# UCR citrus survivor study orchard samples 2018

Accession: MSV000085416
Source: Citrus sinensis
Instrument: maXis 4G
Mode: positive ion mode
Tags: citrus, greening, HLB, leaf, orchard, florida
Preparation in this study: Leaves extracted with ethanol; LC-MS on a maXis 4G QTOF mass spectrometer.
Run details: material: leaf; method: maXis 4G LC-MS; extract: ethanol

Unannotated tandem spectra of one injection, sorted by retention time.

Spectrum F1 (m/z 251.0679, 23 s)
High [over 30%]: m/z 251.069
Mid [5 to 30%]: m/z 124.989	136.062	143.004
Low [up to 5%]: m/z 87.043	127.040	138.056	142.051	164.086	179.107	191.037	193.045	206.019	229.086

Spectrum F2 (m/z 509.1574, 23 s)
High [over 30%]: m/z 251.068	281.079
Mid [5 to 30%]: m/z 177.055	252.074	269.078	282.082	289.088	299.090

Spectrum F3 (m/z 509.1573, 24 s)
High [over 30%]: m/z 251.068	281.079
Mid [5 to 30%]: m/z 177.054	252.072	269.079	282.083	289.089	299.089

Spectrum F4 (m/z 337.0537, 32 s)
High [over 30%]: m/z 337.054
Mid [5 to 30%]: m/z 81.067	91.872	123.116	147.117	157.049	163.149	176.070	203.183	227.079	259.093	266.036	293.075	319.031

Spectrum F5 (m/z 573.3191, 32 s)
High [over 30%]: m/z 243.172	305.062	327.158	345.242	349.141
Mid [5 to 30%]: m/z 81.031	125.056	203.021	229.083	239.073	251.065	328.166	346.243	571.155

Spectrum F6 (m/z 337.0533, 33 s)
High [over 30%]: m/z 337.056
Mid [5 to 30%]: m/z 81.070	126.034	136.996	145.053	147.116	158.106	160.076	163.148	170.018	187.039	233.008	253.086	321.050

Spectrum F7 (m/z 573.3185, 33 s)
High [over 30%]: m/z 81.031	125.058	243.171	327.159	345.240	349.141
Mid [5 to 30%]: m/z 145.046	185.010	259.101	305.065	328.163	346.244	350.147	571.152

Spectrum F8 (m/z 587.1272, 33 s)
High [over 30%]: m/z 327.160
Mid [5 to 30%]: m/z 136.059	234.989	239.070	259.097	271.097	275.020	289.090	297.113	317.078	321.027	328.164	345.242	425.073

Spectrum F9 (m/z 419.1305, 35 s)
High [over 30%]: m/z 85.027	127.036	145.049	185.012	203.023	245.031	289.089	409.105	410.105
Mid [5 to 30%]: m/z 152.108	189.126	234.058	286.084	305.051

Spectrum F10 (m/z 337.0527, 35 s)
High [over 30%]: m/z 337.055
Mid [5 to 30%]: m/z 107.088	121.092	127.041	160.065	176.073	189.039	190.060	201.009	203.186	242.035	259.097	272.059	319.040

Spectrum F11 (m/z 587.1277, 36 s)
High [over 30%]: m/z 321.029	327.160
Mid [5 to 30%]: m/z 216.978	234.990	244.982	259.098	275.021	285.114	289.091	328.166	345.245	425.075	483.080	587.130

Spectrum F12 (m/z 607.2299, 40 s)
High [over 30%]: m/z 289.090	349.142
Mid [5 to 30%]: m/z 203.052	243.169	281.075	284.130	290.094	328.158	344.099	345.242	346.248	350.146	491.149
Low [up to 5%]: m/z 291.093

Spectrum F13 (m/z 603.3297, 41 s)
High [over 30%]: m/z 125.057	243.173	289.089	327.161	345.240	349.141
Mid [5 to 30%]: m/z 81.031	203.053	259.094	271.095	281.079	290.098	346.249	350.146

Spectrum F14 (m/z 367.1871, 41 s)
High [over 30%]: m/z 160.075	367.189
Mid [5 to 30%]: m/z 145.050	195.070	234.988	235.055	275.020	303.024	319.026	322.126	365.104
Low [up to 5%]: m/z 77.040	203.050	347.010

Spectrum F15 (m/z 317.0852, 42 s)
High [over 30%]: m/z 105.033	317.088
Mid [5 to 30%]: m/z 106.038	229.084	259.094	260.099	297.057	315.102
Low [up to 5%]: m/z 86.097	137.022	153.056	175.038

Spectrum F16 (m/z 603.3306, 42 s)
High [over 30%]: m/z 243.172	327.157	345.240	349.141
Mid [5 to 30%]: m/z 81.031	107.085	125.058	259.099	281.079	287.110	289.087	328.166	346.246	350.147

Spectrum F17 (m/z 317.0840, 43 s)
High [over 30%]: m/z 105.033	317.086
Mid [5 to 30%]: m/z 101.022	106.036	123.046	137.021	229.087	242.145	251.058	259.098	296.082	297.057	315.107
Low [up to 5%]: m/z 241.144

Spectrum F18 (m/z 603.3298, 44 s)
High [over 30%]: m/z 243.172	327.159	345.239	349.142
Mid [5 to 30%]: m/z 81.030	125.056	229.086	259.098	281.082	285.114	289.088	328.161	346.243	350.142

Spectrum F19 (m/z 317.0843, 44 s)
High [over 30%]: m/z 105.033	317.085
Mid [5 to 30%]: m/z 106.037	123.044	229.048	259.101	273.099
Low [up to 5%]: m/z 129.018	153.059	229.085	233.021

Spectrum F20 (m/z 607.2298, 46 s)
High [over 30%]: m/z 349.142
Mid [5 to 30%]: m/z 125.056	229.088	243.175	259.096	281.074	289.091	290.090	317.087	345.245	346.246	350.146
Low [up to 5%]: m/z 81.031	328.159

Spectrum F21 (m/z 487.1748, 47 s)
High [over 30%]: m/z 259.096
Mid [5 to 30%]: m/z 227.070	229.048	229.086	260.101
Low [up to 5%]: m/z 205.048

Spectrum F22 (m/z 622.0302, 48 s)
High [over 30%]: m/z 622.031
Mid [5 to 30%]: m/z 247.102	303.110	327.157	331.099	340.042	344.088	349.956	361.208	365.131	397.075	401.115	539.998	620.146

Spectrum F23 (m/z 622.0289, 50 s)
High [over 30%]: m/z 622.029
Mid [5 to 30%]: m/z 229.092	297.055	303.113	317.081	323.072	373.970	393.959	395.125	397.065	399.125	413.975	456.000	540.006

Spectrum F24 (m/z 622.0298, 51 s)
High [over 30%]: m/z 259.102	622.032
Mid [5 to 30%]: m/z 177.056	212.913	229.088	230.056	230.925	274.931	365.118	393.987	397.083	455.987	540.013	540.049

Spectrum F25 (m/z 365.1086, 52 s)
High [over 30%]: m/z 365.104
Mid [5 to 30%]: m/z 88.954	105.032	106.054	121.032	138.054	143.077	178.060	191.056	201.007	203.053	280.041	285.112	326.178

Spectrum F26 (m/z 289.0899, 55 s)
High [over 30%]: m/z 229.086	251.070	289.088
Mid [5 to 30%]: m/z 127.040	230.091	231.052	243.047	257.064	266.072	269.078	275.085
Low [up to 5%]: m/z 287.106

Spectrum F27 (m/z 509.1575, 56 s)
High [over 30%]: m/z 251.069	281.079
Mid [5 to 30%]: m/z 252.072	269.079	282.084	299.088

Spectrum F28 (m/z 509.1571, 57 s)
High [over 30%]: m/z 251.067	281.079
Mid [5 to 30%]: m/z 252.071	269.080	282.081	299.091

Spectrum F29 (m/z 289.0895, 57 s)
High [over 30%]: m/z 229.087	251.068	289.091
Mid [5 to 30%]: m/z 116.986	175.040	201.058	230.089	243.047	248.059	266.071	267.003	269.074	271.081	275.075

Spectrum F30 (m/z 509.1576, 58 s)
High [over 30%]: m/z 251.069	281.079
Mid [5 to 30%]: m/z 252.072	269.078	282.082	299.090

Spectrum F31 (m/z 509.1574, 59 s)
High [over 30%]: m/z 251.069	281.079
Mid [5 to 30%]: m/z 252.071	269.078	282.083	299.090

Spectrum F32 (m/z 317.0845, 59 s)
High [over 30%]: m/z 105.034	317.084
Mid [5 to 30%]: m/z 106.036	123.043	147.027	259.096	315.111
Low [up to 5%]: m/z 155.032	273.096	297.060

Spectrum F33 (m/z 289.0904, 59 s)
High [over 30%]: m/z 229.088	251.070	275.075	289.090
Mid [5 to 30%]: m/z 111.050	127.039	158.993	175.040	211.066	213.053	230.087	257.066	266.070	285.043

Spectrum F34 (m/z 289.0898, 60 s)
High [over 30%]: m/z 229.087	251.069	275.077	289.090
Mid [5 to 30%]: m/z 81.035	127.038	131.051	175.037	211.074	231.047	243.042	259.100	266.068	269.077

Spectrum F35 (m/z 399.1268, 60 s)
High [over 30%]: m/z 386.113	397.072	399.123
Mid [5 to 30%]: m/z 105.033	121.066	128.076	177.052	229.047	229.089	234.113	259.095	266.069	387.116	397.176

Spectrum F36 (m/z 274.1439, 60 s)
High [over 30%]: m/z 127.040	202.087	274.146
Mid [5 to 30%]: m/z 163.038	172.076	177.051	185.133	195.059	215.064	226.083	229.088	231.056	256.134	259.095

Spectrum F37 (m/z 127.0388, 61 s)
High [over 30%]: m/z 84.959	127.041
Mid [5 to 30%]: m/z 79.053	81.031	84.083	97.028	99.001	99.043	109.032

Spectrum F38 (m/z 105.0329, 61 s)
High [over 30%]: m/z 105.033
Mid [5 to 30%]: m/z 77.039

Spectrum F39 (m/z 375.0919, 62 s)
High [over 30%]: m/z 127.039
Mid [5 to 30%]: m/z 105.033	128.042	193.049	289.051	373.109	375.092
Low [up to 5%]: m/z 85.030	116.072	169.050	231.050	245.070

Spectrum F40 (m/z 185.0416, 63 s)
High [over 30%]: m/z 170.037	185.040
Mid [5 to 30%]: m/z 83.955	97.968	98.968	144.052	144.967	152.026	153.023	153.069	161.034	167.106	173.025	182.051

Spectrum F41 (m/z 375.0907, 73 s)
High [over 30%]: m/z 289.053	373.111	375.093
Mid [5 to 30%]: m/z 127.040	137.060	147.046	245.066	329.124	373.188
Low [up to 5%]: m/z 116.071	213.076	227.053	289.097	290.059

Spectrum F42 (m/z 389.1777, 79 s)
High [over 30%]: m/z 177.055
Mid [5 to 30%]: m/z 117.033	145.028	149.059	178.057	387.166	389.177

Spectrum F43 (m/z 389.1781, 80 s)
High [over 30%]: m/z 177.055	389.178
Mid [5 to 30%]: m/z 117.032	145.028	149.059	178.058	303.104	387.164

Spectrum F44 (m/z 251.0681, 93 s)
High [over 30%]: m/z 251.064
Mid [5 to 30%]: m/z 79.054	86.093	98.979	105.032	107.051	140.987	161.060	177.061	187.149	196.029	232.097	233.069	242.140

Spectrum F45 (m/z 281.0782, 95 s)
High [over 30%]: m/z 281.079
Mid [5 to 30%]: m/z 128.064	145.066	149.131	174.976	177.054	221.132	263.102
Low [up to 5%]: m/z 79.060	174.055	176.041	206.089	221.080	234.991

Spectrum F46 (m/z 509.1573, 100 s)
High [over 30%]: m/z 251.069	281.079
Mid [5 to 30%]: m/z 177.055	252.072	269.079	282.083	299.089

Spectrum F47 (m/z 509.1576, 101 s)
High [over 30%]: m/z 251.069	281.079
Mid [5 to 30%]: m/z 177.053	252.069	269.079	282.083	299.087	507.217
Low [up to 5%]: m/z 207.064	506.230

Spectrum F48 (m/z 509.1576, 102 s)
High [over 30%]: m/z 251.069	281.079
Mid [5 to 30%]: m/z 177.056	207.064	252.078	259.097	269.079	282.082	299.091	506.232

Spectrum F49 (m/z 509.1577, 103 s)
High [over 30%]: m/z 251.068	281.079
Mid [5 to 30%]: m/z 177.054	207.062	209.074	252.071	269.084	282.081	299.089	326.130	506.229	507.238
Low [up to 5%]: m/z 127.038	507.179

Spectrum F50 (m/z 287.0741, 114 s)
High [over 30%]: m/z 218.082	229.087	272.123	275.070	287.075
Mid [5 to 30%]: m/z 98.029	162.053	186.094	188.069	191.072	242.083	249.108	257.060	265.080

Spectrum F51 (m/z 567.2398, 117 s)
High [over 30%]: m/z 259.119	481.202	567.241
Mid [5 to 30%]: m/z 177.053	207.067	230.091	260.119	277.127	284.115	302.124	439.182	440.190	463.197	482.207

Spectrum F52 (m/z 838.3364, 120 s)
High [over 30%]: m/z 838.337
Mid [5 to 30%]: m/z 110.070	136.077	212.118	225.095	249.108	257.138	372.169	388.164
Low [up to 5%]: m/z 120.079	152.084	179.093	259.099	373.172

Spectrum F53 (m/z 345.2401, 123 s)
High [over 30%]: m/z 81.032	122.025	125.057	137.060	165.095	181.048	182.053	243.174
Mid [5 to 30%]: m/z 109.098	116.070	119.084	140.047	330.050	345.238

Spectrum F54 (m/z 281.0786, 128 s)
High [over 30%]: m/z 121.027	281.077
Mid [5 to 30%]: m/z 106.871	129.101	135.046	139.040	145.027	149.093	177.013	177.052	190.051	216.030	233.060	273.086

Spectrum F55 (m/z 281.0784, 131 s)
High [over 30%]: m/z 177.056	281.082
Mid [5 to 30%]: m/z 89.040	117.035	145.028	150.108	171.039	178.059	179.067	190.049	225.085	262.036	263.100	279.112

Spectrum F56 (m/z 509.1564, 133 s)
High [over 30%]: m/z 251.069	281.079
Mid [5 to 30%]: m/z 147.042	175.039	177.055	181.049	207.067	209.079	252.074	269.078	282.084	299.089	326.138	369.117

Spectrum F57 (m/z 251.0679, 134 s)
High [over 30%]: m/z 251.068
Mid [5 to 30%]: m/z 85.027	93.074	128.069	130.999	138.141	145.027	158.066	170.082	175.115	177.055	215.133	217.048	235.137

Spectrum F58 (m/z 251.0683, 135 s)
High [over 30%]: m/z 251.068
Mid [5 to 30%]: m/z 177.057	181.049	249.117
Low [up to 5%]: m/z 107.086	133.033	141.026	151.039	152.044	157.101	162.014	182.058	195.060	249.022

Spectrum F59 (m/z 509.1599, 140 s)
High [over 30%]: m/z 177.054	251.068	281.079	326.140
Mid [5 to 30%]: m/z 145.029	178.058	188.072	207.066	242.117	247.136	260.125	282.081	299.091	327.142

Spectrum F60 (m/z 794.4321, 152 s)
High [over 30%]: m/z 794.429
Mid [5 to 30%]: m/z 177.055	207.066	212.141	237.131	281.078	351.210	462.236	463.240	484.217
Low [up to 5%]: m/z 334.193	496.240	766.434	777.395

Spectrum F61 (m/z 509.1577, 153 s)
High [over 30%]: m/z 251.066	281.079
Mid [5 to 30%]: m/z 134.060	137.059	177.057	207.066	242.117	252.072	258.111	260.129	269.075	282.084	299.091	397.166

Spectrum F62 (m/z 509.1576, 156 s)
High [over 30%]: m/z 134.060	251.069	258.112	281.079
Mid [5 to 30%]: m/z 121.028	121.064	135.066	138.092	177.051	259.112	269.079	282.084	296.111	299.089

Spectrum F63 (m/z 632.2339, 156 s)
High [over 30%]: m/z 264.123	632.235
Mid [5 to 30%]: m/z 205.073	219.088	220.096	265.126
Low [up to 5%]: m/z 204.065	246.112

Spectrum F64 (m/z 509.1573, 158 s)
High [over 30%]: m/z 134.060	251.070	281.080
Mid [5 to 30%]: m/z 116.050	135.061	162.055	177.055	252.068	269.080	282.085	296.112	297.119	299.091	347.075

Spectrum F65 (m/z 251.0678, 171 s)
High [over 30%]: m/z 251.068
Mid [5 to 30%]: m/z 85.029	93.067	111.115	120.043	122.097	136.115	162.105	166.089	168.105	169.116	181.108	182.120	212.073

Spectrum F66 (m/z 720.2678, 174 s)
High [over 30%]: m/z 167.069	177.055	189.090	209.081	329.137	375.145	389.157
Mid [5 to 30%]: m/z 153.055	207.067	223.042	325.107	357.137	371.149	390.162

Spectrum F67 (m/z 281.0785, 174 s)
High [over 30%]: m/z 281.079
Mid [5 to 30%]: m/z 85.031	85.099	87.043	110.974	115.038	165.064	181.059	239.097	258.093	266.122
Low [up to 5%]: m/z 142.079	221.091	247.078

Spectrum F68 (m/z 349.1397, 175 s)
High [over 30%]: m/z 349.142
Mid [5 to 30%]: m/z 175.036	177.056	207.064	332.055	347.078
Low [up to 5%]: m/z 123.055	145.103	167.117	222.042	229.083	269.114	339.126	347.203

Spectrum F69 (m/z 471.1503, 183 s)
High [over 30%]: m/z 140.047	147.044	167.068	177.054	205.048	207.066	223.062	229.085	471.154
Mid [5 to 30%]: m/z 149.059	155.069	175.040	176.041	367.106

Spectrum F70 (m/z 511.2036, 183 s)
High [over 30%]: m/z 251.068	281.079	494.177
Mid [5 to 30%]: m/z 175.040	177.055	245.080	252.074	269.077	282.080	299.087	307.129	495.180	509.159
Low [up to 5%]: m/z 351.220

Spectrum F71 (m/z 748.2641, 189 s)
High [over 30%]: m/z 167.071	181.050	191.070	209.081	417.155
Mid [5 to 30%]: m/z 163.076	177.055	207.067	210.087	223.042	259.097	263.088	357.135	418.162

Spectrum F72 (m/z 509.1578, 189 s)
High [over 30%]: m/z 251.068	281.078
Mid [5 to 30%]: m/z 145.026	177.054	229.088	244.099	252.070	282.081	299.090	318.061	348.109
Low [up to 5%]: m/z 333.084	349.108	492.152

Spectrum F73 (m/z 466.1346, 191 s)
High [over 30%]: m/z 304.082	466.137
Mid [5 to 30%]: m/z 215.060	243.053	271.048	289.057	305.087
Low [up to 5%]: m/z 229.084	290.060	306.086

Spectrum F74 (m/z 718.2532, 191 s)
High [over 30%]: m/z 191.070	209.081	387.148
Mid [5 to 30%]: m/z 137.060	151.040	163.076	167.069	177.055	181.050	181.088	223.042	355.122	388.151	417.157

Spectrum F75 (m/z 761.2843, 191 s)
High [over 30%]: m/z 589.211	675.247	761.283
Mid [5 to 30%]: m/z 177.055	207.065	209.081	529.187	571.201	572.204	590.216	676.251
Low [up to 5%]: m/z 153.057	530.189	591.219

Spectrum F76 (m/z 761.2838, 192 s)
High [over 30%]: m/z 589.210	675.249	761.284
Mid [5 to 30%]: m/z 177.054	207.065	529.186	571.199	590.213	676.257
Low [up to 5%]: m/z 353.102	469.170	572.200	591.213	657.235

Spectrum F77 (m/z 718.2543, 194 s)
High [over 30%]: m/z 151.039	177.054	191.070	209.081	387.145
Mid [5 to 30%]: m/z 131.049	137.058	167.072	181.050	207.066	210.086	388.143	417.156	635.192

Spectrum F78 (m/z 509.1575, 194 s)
High [over 30%]: m/z 251.068	281.078
Mid [5 to 30%]: m/z 177.055	242.119	252.072	269.078	282.085	299.093	348.113
Low [up to 5%]: m/z 507.219

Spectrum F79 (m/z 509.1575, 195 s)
High [over 30%]: m/z 251.068	281.079
Mid [5 to 30%]: m/z 177.054	242.117	252.071	282.081	299.091	308.166	348.104	507.217

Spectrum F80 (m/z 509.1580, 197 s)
High [over 30%]: m/z 251.069	281.079
Mid [5 to 30%]: m/z 137.061	145.027	177.055	199.033	221.077	229.086	269.078	282.079	299.089	337.055	507.219
Low [up to 5%]: m/z 219.103

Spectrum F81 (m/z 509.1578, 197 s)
High [over 30%]: m/z 177.056	251.068	281.080
Mid [5 to 30%]: m/z 145.026	199.038	252.072	269.077	282.085	299.091	337.053	507.215
Low [up to 5%]: m/z 178.057	207.067

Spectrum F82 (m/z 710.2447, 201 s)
High [over 30%]: m/z 153.053	177.058	207.065	325.106	468.130	500.155
Mid [5 to 30%]: m/z 137.060	201.054	251.071	278.057	293.079	307.097	353.105	487.173

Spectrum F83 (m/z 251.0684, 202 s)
High [over 30%]: m/z 251.068
Mid [5 to 30%]: m/z 195.066	236.061
Low [up to 5%]: m/z 85.024	129.105	135.122	151.816	153.054	164.080	171.047	173.059	182.122	217.164	233.152

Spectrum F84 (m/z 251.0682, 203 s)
High [over 30%]: m/z 251.068
Mid [5 to 30%]: m/z 81.032	91.054	97.029	105.043	190.060	204.185	235.173
Low [up to 5%]: m/z 234.158

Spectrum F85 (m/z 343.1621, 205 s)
High [over 30%]: m/z 284.066	312.060	330.076	343.160
Mid [5 to 30%]: m/z 81.031	81.070	125.054	177.055	196.096	243.168	256.069	269.043	315.047	325.136

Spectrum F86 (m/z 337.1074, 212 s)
High [over 30%]: m/z 337.111
Mid [5 to 30%]: m/z 131.047	164.062	173.093	177.055	190.072	191.069	250.093	252.073	277.087	278.093	290.057	305.081	322.079

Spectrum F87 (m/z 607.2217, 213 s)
High [over 30%]: m/z 349.141	443.245
Mid [5 to 30%]: m/z 163.076	207.066	289.252	307.263	323.203	345.237	346.241	350.145	383.223	444.250	605.296	607.215

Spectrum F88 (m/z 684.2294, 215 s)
High [over 30%]: m/z 134.060
Mid [5 to 30%]: m/z 152.069	296.115	375.112	377.661	684.222
Low [up to 5%]: m/z 135.063	207.065

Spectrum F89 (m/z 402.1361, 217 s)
High [over 30%]: m/z 134.060	269.086
Mid [5 to 30%]: m/z 226.069	229.083	235.072	278.087	289.085	296.112	298.087	307.094	335.124	335.168	353.160	400.158

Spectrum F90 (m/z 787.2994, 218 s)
High [over 30%]: m/z 615.227	701.262	787.302
Mid [5 to 30%]: m/z 167.071	175.038	207.064	419.131	555.205	597.217	598.228	616.226	683.260	702.269	785.272

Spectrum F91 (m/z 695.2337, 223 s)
High [over 30%]: m/z 391.103
Mid [5 to 30%]: m/z 137.059	151.074	167.072	177.054	201.054	213.054	353.101	365.106	367.118	392.112	417.272	477.289	693.183
